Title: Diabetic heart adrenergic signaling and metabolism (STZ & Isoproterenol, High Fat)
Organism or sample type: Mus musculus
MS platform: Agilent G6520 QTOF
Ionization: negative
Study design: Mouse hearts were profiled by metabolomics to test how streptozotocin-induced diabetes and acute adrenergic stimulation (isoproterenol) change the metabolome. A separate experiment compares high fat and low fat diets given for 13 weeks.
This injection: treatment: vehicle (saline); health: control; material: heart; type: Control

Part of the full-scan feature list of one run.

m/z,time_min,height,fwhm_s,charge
781.525,6.44,9.4e2,53,-
243.035,6.46,2.0e3,26,-
805.509,6.46,1.3e3,22,-
242.069,6.46,1.0e3,33,-
894.558,6.46,9.1e2,26,-
211.074,6.47,2.0e3,34,-
287.210,6.47,1.1e3,23,-
743.505,6.47,1.1e3,7,-
847.593,6.47,8.8e2,52,-
806.523,6.49,1.5e3,68,1
92.922,6.49,1.1e3,56,-
208.060,6.51,1.1e3,36,-
813.508,6.51,8.3e2,26,1
751.487,6.52,9.9e2,13,1
869.552,6.54,3.4e3,57,-
851.549,6.54,3.0e3,80,-
479.156,6.54,1.2e3,33,-
116.957,6.54,9.5e2,58,-
826.520,6.56,3.8e3,96,1
378.075,6.56,2.2e3,121,-
721.463,6.56,2.2e3,64,1
711.917,6.56,9.1e2,196,-
642.530,6.56,8.0e2,47,-
285.087,6.59,2.6e3,144,-
137.016,6.59,1.2e3,18,-
798.511,6.59,8.9e2,46,-
871.570,6.59,8.3e2,29,-
286.083,6.59,8.0e2,9,-
877.559,6.60,1.0e3,56,-
242.068,6.62,1.2e3,17,-
757.523,6.62,9.2e2,15,-
812.506,6.64,1.7e3,69,-
465.146,6.64,1.1e3,19,-
761.531,6.65,1.1e3,27,-
243.038,6.65,9.6e2,5,-
173.085,6.67,2.3e3,64,-
772.495,6.67,8.2e2,13,-
750.501,6.69,2.8e3,51,-
797.508,6.69,1.8e3,48,-
854.527,6.69,1.2e3,20,-
